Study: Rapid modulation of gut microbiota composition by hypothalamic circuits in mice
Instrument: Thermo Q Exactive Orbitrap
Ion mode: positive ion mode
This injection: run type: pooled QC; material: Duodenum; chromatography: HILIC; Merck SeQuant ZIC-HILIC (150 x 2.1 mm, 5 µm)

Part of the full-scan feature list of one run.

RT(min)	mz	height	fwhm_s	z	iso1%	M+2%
27.78	334.8213	2.1e4	32	-	-	-
27.83	72.0808	5.8e5	106	-	-	-
27.83	66.0340	2.3e5	38	-	-	-
27.83	81.0473	1.4e5	38	-	-	-
27.83	201.9909	8.3e4	283	-	-	-
27.83	140.0706	3.2e4	96	-	-	-
27.83	91.0290	2.5e4	193	-	-	-
27.83	110.5217	2.2e4	80	-	-	-
27.89	354.3364	1.5e5	292	1	24	-
27.89	357.3553	1.0e5	196	-	-	-
27.89	95.0572	6.4e4	199	-	-	-
27.89	84.0442	5.3e4	26	-	-	-
27.89	225.0149	2.4e4	74	-	-	-
27.94	60.0810	2.7e5	151	1	7	-
27.99	84.0574	7.7e5	54	-	-	-
27.99	247.8468	5.8e4	202	-	-	-
27.99	218.9810	4.5e4	212	-	-	-
28.05	167.0814	3.9e4	180	-	-	-
28.05	83.0748	2.8e4	61	-	-	-
28.10	72.0808	6.3e5	16	-	-	-
28.10	114.0708	3.0e4	32	-	-	-
28.15	118.0862	8.9e5	45	-	-	-
28.15	60.0447	5.9e5	54	-	-	-
28.15	94.0525	5.4e5	35	-	-	-
28.15	136.0617	4.8e5	77	-	-	-
28.15	83.0405	2.8e5	19	-	-	-
28.15	101.0790	1.8e5	392	-	-	-
28.15	232.9115	1.5e5	167	-	-	-
28.15	108.0574	9.0e4	64	-	-	-
28.15	82.0526	8.5e4	16	-	-	-
28.15	758.5673	3.4e4	83	-	-	-
28.15	149.0709	2.8e4	247	-	-	-
28.15	198.9784	2.6e4	231	-	-	-
28.15	356.7872	2.3e4	58	-	-	-
28.21	82.0481	8.8e5	48	-	-	-
28.21	67.0418	4.4e5	157	-	-	-
28.21	224.0115	2.3e5	289	-	-	-
28.21	141.9581	1.1e5	192	-	-	-
28.21	211.9518	8.4e4	151	-	-	-
28.21	377.3239	8.0e4	173	-	-	-
28.21	96.0574	6.4e4	99	-	-	-
28.21	124.0755	5.7e4	29	-	-	-
28.21	191.9621	4.5e4	125	-	-	-
28.21	299.9123	4.1e4	90	-	-	-
28.21	214.9863	3.6e4	154	-	-	-
28.21	158.9482	3.5e4	74	-	-	-
28.21	300.2892	2.9e4	331	-	-	-
28.21	310.3097	2.5e4	29	-	-	-
28.31	83.0398	3.2e5	19	-	-	-
28.31	353.3240	2.2e5	209	1	10	-
28.31	95.0635	6.5e4	19	-	-	-
28.31	95.0578	5.6e4	202	-	-	-
28.31	211.9874	4.6e4	80	-	-	-
28.31	438.3204	3.1e4	122	-	-	-
28.31	326.3049	3.1e4	125	-	-	-
28.31	131.1178	2.8e4	132	-	-	-
28.37	84.0574	8.7e5	23	-	-	-
28.37	88.0393	5.9e5	77	-	-	-
28.37	199.9752	4.4e5	244	-	-	-
28.37	123.0552	2.9e5	122	-	-	-
28.37	376.3206	2.5e5	231	-	-	-
28.37	241.0016	2.4e5	244	1	11	-
28.37	138.9953	1.3e5	167	-	-	-
28.37	256.2632	5.2e4	99	-	-	-
28.37	335.8764	4.5e4	96	-	-	-
28.37	197.9799	4.3e4	93	-	-	-
28.37	310.8547	4.3e4	77	-	-	-
28.37	324.2892	3.9e4	122	-	-	-
28.37	368.3154	3.8e4	160	-	-	-
28.37	234.9095	3.3e4	71	-	-	-
28.37	252.9782	3.2e4	125	-	-	-
28.37	169.9772	2.7e4	115	-	-	-
28.37	224.1854	2.7e4	173	-	-	-
28.37	307.8023	2.7e4	173	-	-	-
28.37	227.1248	2.3e4	71	-	-	-
28.37	610.5393	2.0e4	48	-	-	-
28.42	72.0808	6.6e5	23	-	-	-
28.42	108.0681	6.5e5	45	-	-	-
28.42	88.0756	4.9e5	48	-	-	-
28.42	66.0340	2.3e5	42	-	-	-
28.42	83.0545	1.4e5	23	-	-	-
28.42	180.9897	1.2e5	266	-	-	-
28.42	81.0642	5.9e4	74	-	-	-
28.42	328.9149	4.9e4	77	-	-	-
28.42	110.5217	4.1e4	45	-	-	-
28.42	400.3205	3.7e4	138	-	-	-
28.42	216.1957	3.4e4	99	-	-	-
28.42	183.9851	2.8e4	93	-	-	-
28.42	145.0970	2.1e4	19	-	-	-
28.42	406.2949	2.0e4	16	-	-	-
28.47	61.0399	2.0e5	215	-	-	-
28.47	89.5067	4.1e4	83	-	-	-
28.47	131.9293	3.5e4	119	-	-	-
28.47	192.1017	2.6e4	93	-	-	-
28.47	313.9285	2.6e4	35	-	-	-
28.47	425.3369	2.1e4	29	-	-	-
28.53	329.3239	1.7e5	311	-	-	-
28.53	318.8862	5.2e4	134	-	-	-
28.53	249.8438	4.9e4	144	-	-	-
28.53	232.9886	3.6e4	125	-	-	-
28.53	105.1103	2.2e4	48	-	-	-
28.58	83.0805	3.0e5	32	-	-	-
28.58	141.9580	8.9e4	26	-	-	-
28.58	189.8882	6.2e4	167	-	-	-
28.58	308.8576	4.8e4	109	-	-	-
28.58	205.8623	4.2e4	96	-	-	-
28.58	106.0394	2.5e4	83	-	-	-
28.58	137.9873	2.1e4	55	-	-	-
28.58	218.8915	2.1e4	58	-	-	-
28.58	166.0742	2.0e4	138	-	-	-
28.63	83.0579	7.0e5	38	1	5	-
28.63	60.0447	7.0e5	29	-	-	-
28.63	108.0681	6.5e5	42	-	-	-
28.63	215.9792	1.6e5	167	-	-	-
28.63	95.0634	6.6e4	26	-	-	-
28.63	180.0217	4.4e4	173	-	-	-
28.63	167.0563	2.9e4	96	-	-	-
28.63	242.8914	2.8e4	128	-	-	-
28.63	109.5215	2.6e4	70	-	-	-
28.63	215.9330	2.2e4	22	-	-	-
28.69	118.0862	7.7e5	38	-	-	-
28.69	72.0808	7.4e5	19	-	-	-
28.69	174.9533	1.5e5	151	-	-	-
28.69	183.9888	9.6e4	212	-	-	-
28.69	122.0600	6.0e4	141	-	-	-
28.69	341.9233	4.1e4	58	-	-	-
28.69	358.7845	2.7e4	122	-	-	-
28.69	342.3364	2.0e4	54	-	-	-
28.74	130.5332	3.0e4	67	-	-	-
28.74	213.9487	2.5e4	58	-	-	-
28.79	138.1026	2.4e4	16	-	-	-
28.79	134.0712	2.3e4	58	-	-	-
28.85	107.9668	6.4e5	167	-	-	-
28.85	172.9562	4.5e5	167	-	-	-
28.85	83.0408	2.1e5	13	-	-	-
28.85	98.0713	1.3e5	16	-	-	-
28.85	85.0761	7.0e4	58	-	-	-
28.85	408.3104	5.9e4	292	-	-	-
28.85	131.5334	4.1e4	103	-	-	-
28.85	79.0213	3.1e4	128	-	-	-
28.85	212.9858	2.9e4	138	-	-	-
28.85	145.0971	2.9e4	42	-	-	-
28.85	330.3271	2.7e4	186	-	-	-
28.85	159.0764	2.1e4	29	-	-	-
28.90	60.0447	8.7e5	29	1	3	-
28.90	213.9827	5.4e5	163	-	-	-
28.90	81.0253	5.8e4	157	-	-	-
28.90	95.0562	5.6e4	292	-	-	-
28.90	83.0738	5.0e4	67	-	-	-
28.90	217.9792	4.3e4	170	-	-	-
28.90	203.8620	3.5e4	67	-	-	-
28.90	297.2420	3.2e4	99	-	-	-
28.90	220.8885	2.9e4	103	-	-	-
28.90	284.2943	2.9e4	83	-	-	-
28.90	68.0451	2.9e4	42	-	-	-
28.90	244.8884	2.5e4	144	-	-	-
28.90	153.1022	2.5e4	157	-	-	-
28.90	253.9067	2.1e4	29	-	-	-
28.95	83.0403	3.6e5	42	-	-	-
28.95	353.8290	4.1e4	90	-	-	-
28.95	109.0223	3.8e4	70	-	-	-
28.95	159.1128	2.3e4	22	-	-	-
29.01	110.0200	4.3e5	115	-	-	-
29.01	84.0442	9.4e4	29	-	-	-
29.01	83.0488	6.8e4	19	-	-	-
29.01	113.0345	3.5e4	51	-	-	-
29.01	351.8318	3.4e4	103	-	-	-
29.01	355.2835	3.1e4	77	-	-	-
29.01	83.0756	2.8e4	58	-	-	-
29.01	218.8915	2.7e4	13	-	-	-
29.01	166.1226	2.4e4	77	-	-	-
29.01	134.0633	2.1e4	80	-	-	-
29.01	142.0975	2.1e4	22	-	-	-
29.06	118.0862	8.1e5	51	-	-	-
29.06	230.9147	2.6e5	167	-	-	-
29.06	61.0399	2.3e5	67	-	-	-
29.06	85.0671	1.1e5	135	-	-	-
29.06	141.9580	7.8e4	19	-	-	-
29.06	369.3513	5.9e4	54	1	39	-
29.06	170.9609	3.8e4	112	-	-	-
29.06	248.8856	3.0e4	90	-	-	-
29.06	143.1178	2.7e4	122	-	-	-
29.06	228.9195	2.2e4	112	-	-	-
29.06	331.2835	2.2e4	64	-	-	-
29.11	72.0808	8.0e5	38	-	-	-
29.11	88.0757	4.7e5	77	-	-	-
29.11	66.0340	1.8e5	19	-	-	-
29.11	82.0527	8.9e4	112	-	-	-
29.11	111.0202	5.2e4	35	-	-	-
29.11	280.2631	4.6e4	122	-	-	-
29.11	161.0919	3.0e4	87	-	-	-
29.11	173.9597	2.8e4	64	-	-	-
29.11	114.0619	2.6e4	35	-	-	-
29.11	95.0355	2.4e4	279	-	-	-
29.11	166.0974	2.1e4	93	-	-	-
29.11	304.2631	2.1e4	32	-	-	-
29.11	192.1017	2.0e4	19	-	-	-
29.17	83.0802	3.3e5	22	1	6	8
29.17	108.0574	7.9e4	19	-	-	-
29.17	111.0917	3.4e4	186	-	-	-
29.17	92.0022	2.0e4	13	-	-	-
29.17	234.9094	2.0e4	64	-	-	-
29.27	83.0760	2.7e4	35	-	-	-
29.27	185.9331	2.3e4	32	-	-	-
29.27	305.8051	2.1e4	35	-	-	-
29.27	263.0240	2.1e4	35	-	-	-
29.33	67.0418	3.3e5	13	-	-	-
29.33	112.0869	1.2e5	13	-	-	-
29.33	81.0645	5.0e4	35	-	-	-
29.33	188.9268	4.2e4	54	-	-	-
29.33	201.8649	3.8e4	160	-	-	-
29.33	246.8886	3.5e4	122	-	-	-
29.33	149.0822	2.1e4	42	-	-	-
29.38	83.0392	1.8e5	38	-	-	-
29.38	83.0703	6.3e4	38	-	-	-
29.38	171.9593	2.6e4	61	-	-	-
29.38	215.1252	2.2e4	83	-	-	-
29.43	142.1169	2.1e4	32	-	-	-
29.49	76.0393	2.4e5	26	-	-	-
29.54	84.0574	7.4e5	16	-	-	-
29.54	83.0404	2.6e5	16	-	-	-
29.54	141.9581	7.4e4	51	-	-	-
29.54	81.0257	4.4e4	38	-	-	-
29.59	67.0418	3.3e5	106	-	-	-
29.59	108.0574	6.3e4	71	-	-	-
29.59	96.0573	6.1e4	22	-	-	-
29.59	191.8852	4.0e4	170	-	-	-
29.59	146.1368	2.1e4	67	-	-	-
29.59	111.9881	2.0e4	19	-	-	-
29.65	83.0630	5.7e5	22	-	-	-
29.70	81.0648	4.6e4	77	-	-	-
29.70	173.0921	2.3e4	68	-	-	-
29.75	83.0809	3.0e5	45	-	-	-
29.75	60.0810	1.9e5	175	-	-	-
29.75	66.0340	1.8e5	32	-	-	-
29.75	123.0916	2.1e4	77	-	-	-
29.81	74.0965	9.5e5	52	-	-	-
29.81	132.1019	9.0e5	119	-	-	-
29.81	118.0862	8.3e5	19	-	-	-
29.81	108.0681	6.3e5	48	-	-	-
29.81	84.0574	5.0e5	29	-	-	-
29.81	137.0457	4.4e5	39	-	-	-
29.81	96.0573	5.7e4	16	-	-	-
29.97	114.0701	2.0e4	36	-	-	-
30.08	96.0637	4.2e5	61	-	-	-
30.13	81.0423	1.0e5	36	-	-	-
30.13	192.1018	2.0e4	90	-	-	-
30.18	83.0805	1.5e5	36	-	-	-
30.18	137.0821	9.1e4	13	-	-	-
30.18	150.0662	2.0e4	42	-	-	-
30.29	82.0481	7.8e5	29	-	-	-
30.29	130.1590	7.8e5	32	-	-	-
30.29	84.0574	5.4e5	19	-	-	-
30.29	167.9224	2.2e4	68	-	-	-
30.29	254.1596	2.1e4	77	-	-	-
30.35	118.0862	8.1e5	39	-	-	-
30.35	72.0808	6.9e5	32	-	-	-
30.35	124.0757	6.8e4	112	-	-	-
30.35	96.0574	6.3e4	78	-	-	-
30.35	83.0729	2.7e4	32	-	-	-
30.35	180.0878	2.4e4	26	-	-	-
30.40	76.0394	2.3e5	155	-	-	-
30.45	66.0340	1.8e5	55	-	-	-
30.51	112.0869	1.6e5	13	-	-	-
30.51	137.0822	1.5e5	13	-	-	-
30.51	124.0869	1.4e5	13	-	-	-
30.51	136.0870	1.3e5	13	-	-	-
30.51	122.0712	1.2e5	13	-	-	-
30.51	140.0818	1.2e5	13	-	-	-
30.51	163.0977	7.5e4	19	-	-	-
30.51	138.1026	5.4e4	32	-	-	-
30.51	150.1026	5.4e4	45	-	-	-
30.51	149.0822	5.0e4	16	-	-	-
30.51	126.1026	4.6e4	26	-	-	-
30.51	134.0713	3.5e4	29	-	-	-
30.51	182.0923	3.1e4	48	-	-	-
30.51	168.1130	2.5e4	52	-	-	-
30.61	83.0811	1.5e5	23	-	-	-
30.61	83.0405	1.3e5	39	-	-	-
30.67	82.0481	7.2e5	13	-	-	-
30.67	136.0617	2.7e5	23	-	-	-
30.67	84.0443	8.5e4	74	-	-	-
30.72	82.0526	8.4e4	35	-	-	-
30.83	130.1590	9.2e5	32	-	-	-
30.83	72.0808	7.2e5	142	-	-	-
30.83	83.0804	1.9e5	26	-	-	-
30.83	108.0574	5.9e4	32	-	-	-
30.88	132.1019	9.5e5	26	-	-	-
30.88	84.0574	4.9e5	32	-	-	-
30.88	96.0637	4.1e5	45	-	-	-
30.94	152.0705	4.8e4	39	-	-	-
30.94	253.9068	2.3e4	110	-	-	-
30.94	153.0770	2.0e4	200	-	-	-
31.04	132.1019	9.0e5	42	-	-	-
31.04	124.0757	7.1e4	35	-	-	-
31.04	73.0761	4.1e4	19	-	-	-
31.04	168.1131	2.1e4	49	-	-	-
31.04	148.0869	2.0e4	23	-	-	-
31.10	74.0965	9.4e5	42	-	-	-
31.10	83.0398	1.6e5	32	-	-	-
31.10	98.0712	1.3e5	19	-	-	-
31.10	85.0760	6.4e4	23	-	-	-
31.10	110.0713	5.3e4	13	-	-	-
31.10	99.0917	3.5e4	19	-	-	-
31.10	150.0662	2.1e4	42	-	-	-
31.15	88.0757	4.9e5	94	-	-	-
31.15	84.0574	4.5e5	29	-	-	-
31.15	79.9898	3.4e5	19	-	-	-
31.15	98.0600	2.7e5	145	-	-	-
31.21	136.0617	3.1e5	81	-	-	-
31.21	66.0340	1.7e5	62	-	-	-
31.21	83.0806	1.6e5	29	-	-	-
31.26	114.0702	2.3e4	19	-	-	-
31.31	203.1389	2.1e4	65	-	-	-
31.37	108.0682	5.8e5	16	-	-	-
31.37	84.0443	8.0e4	26	-	-	-
31.37	82.0526	7.3e4	23	-	-	-
31.37	369.2628	2.0e4	45	-	-	-
31.42	79.9898	3.0e5	29	-	-	-
31.42	181.9987	2.2e4	149	-	-	-
31.48	124.0756	6.6e4	16	-	-	-
31.48	83.0744	2.3e4	23	-	-	-
31.53	74.0965	9.0e5	33	-	-	-
31.53	139.0977	3.4e4	19	-	-	-
31.53	148.0868	2.2e4	26	-	-	-
31.64	82.0481	6.8e5	20	-	-	-
31.64	84.0574	4.5e5	20	-	-	-
31.69	146.9803	8.9e5	363	-	-	-
31.69	94.0525	3.9e5	26	-	-	-
31.69	83.0803	1.5e5	20	-	-	-
31.69	84.0443	7.4e4	36	-	-	-
31.80	83.0722	2.5e4	46	-	-	-
31.85	96.0573	6.0e4	29	-	-	-
31.91	90.0549	7.8e5	142	-	-	-
31.91	82.0481	7.1e5	58	-	-	-
31.91	84.0574	4.7e5	32	-	-	-
31.91	137.0457	4.0e5	23	-	-	-
31.91	79.9898	3.5e5	16	-	-	-
31.91	108.0574	6.1e4	78	-	-	-
31.96	74.0964	9.4e5	23	-	-	-
31.96	132.1018	8.7e5	23	-	-	-
31.96	108.0681	5.9e5	36	-	-	-
31.96	107.9667	4.1e5	19	-	-	-
31.96	95.0635	5.9e4	78	-	-	-
32.02	81.0644	4.5e4	113	-	-	-
32.13	94.0525	3.9e5	26	-	-	-
32.18	132.1019	7.9e5	13	-	-	-
32.18	79.9898	3.3e5	13	-	-	-
32.18	66.0340	1.4e5	48	-	-	-
32.18	87.0915	3.5e4	39	-	-	-
32.18	139.0972	3.5e4	26	-	-	-
32.18	184.1080	2.1e4	35	-	-	-
32.23	83.0578	4.0e5	23	-	-	-
32.23	81.0647	4.1e4	16	-	-	-
32.29	96.0573	4.4e4	13	-	-	-
32.34	132.1018	8.3e5	16	-	-	-
32.34	82.0526	6.6e4	26	-	-	-
32.39	137.0821	8.0e4	32	-	-	-
32.39	150.1025	2.9e4	48	-	-	-
32.45	88.0756	4.7e5	13	-	-	-
32.50	74.0964	9.3e5	39	-	-	-
32.50	96.0573	5.0e4	13	-	-	-
32.61	84.0443	8.0e4	48	-	-	-
32.66	83.0679	2.7e4	45	-	-	-
32.72	84.0574	4.3e5	39	-	-	-
32.77	94.0525	3.9e5	29	-	-	-
32.82	66.0340	1.5e5	16	-	-	-
